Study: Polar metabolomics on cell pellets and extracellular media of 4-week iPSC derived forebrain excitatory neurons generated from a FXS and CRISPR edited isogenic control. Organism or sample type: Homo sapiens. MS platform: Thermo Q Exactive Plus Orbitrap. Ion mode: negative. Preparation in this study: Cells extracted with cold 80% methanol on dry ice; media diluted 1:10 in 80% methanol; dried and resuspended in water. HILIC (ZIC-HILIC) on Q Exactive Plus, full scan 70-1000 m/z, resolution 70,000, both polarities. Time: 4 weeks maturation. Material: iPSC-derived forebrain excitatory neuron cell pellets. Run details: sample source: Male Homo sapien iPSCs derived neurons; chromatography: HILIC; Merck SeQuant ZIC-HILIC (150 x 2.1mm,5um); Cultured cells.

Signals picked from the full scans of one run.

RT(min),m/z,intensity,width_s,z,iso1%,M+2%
9.55,321.064,1.1e5,7,1,8,-
9.55,176.943,1.1e5,7,-,-,-
9.55,177.040,9.3e4,19,-,-,-
9.55,299.015,8.4e4,14,-,-,-
9.55,374.957,7.8e4,11,-,-,-
9.55,199.062,7.7e4,6,-,-,-
9.55,225.089,7.1e4,14,-,-,-
9.55,228.089,7.0e4,16,-,-,-
9.55,140.034,7.0e4,30,-,-,-
9.55,134.027,6.7e4,9,-,-,-
9.55,230.104,6.5e4,6,-,-,-
9.55,255.101,5.9e4,4,-,-,-
9.55,158.071,5.8e4,6,-,-,-
9.55,723.913,5.6e4,7,-,-,-
9.55,201.037,5.6e4,10,-,-,-
9.55,127.075,5.5e4,13,-,-,-
9.57,118.040,4.8e5,17,-,-,-
9.57,120.056,3.7e5,61,-,-,-
9.57,105.045,3.6e5,22,-,-,-
9.57,311.169,3.2e5,37,1,20,-
9.57,133.051,2.9e5,14,-,-,-
9.57,91.039,2.8e5,254,-,-,-
9.57,317.058,2.3e5,16,-,-,-
9.57,276.980,1.6e5,13,-,-,-
9.57,265.148,1.5e5,37,-,-,-
9.57,177.077,1.3e5,14,-,-,-
9.57,159.029,1.2e5,16,-,-,-
9.57,114.018,1.1e5,20,-,-,-
9.57,665.182,1.0e5,10,-,-,-
9.57,132.963,8.8e4,19,-,-,-
9.57,133.025,8.6e4,11,-,-,-
9.57,534.806,8.1e4,17,-,-,-
9.57,232.990,8.0e4,16,-,-,-
9.57,139.006,6.9e4,12,-,-,-
9.57,204.089,6.8e4,14,-,-,-
9.57,178.977,5.8e4,9,-,-,-
9.57,110.043,5.4e4,6,-,-,-
9.57,395.130,5.3e4,27,-,-,-
9.59,98.023,4.5e5,33,-,-,-
9.59,319.037,2.1e5,16,1,5,-
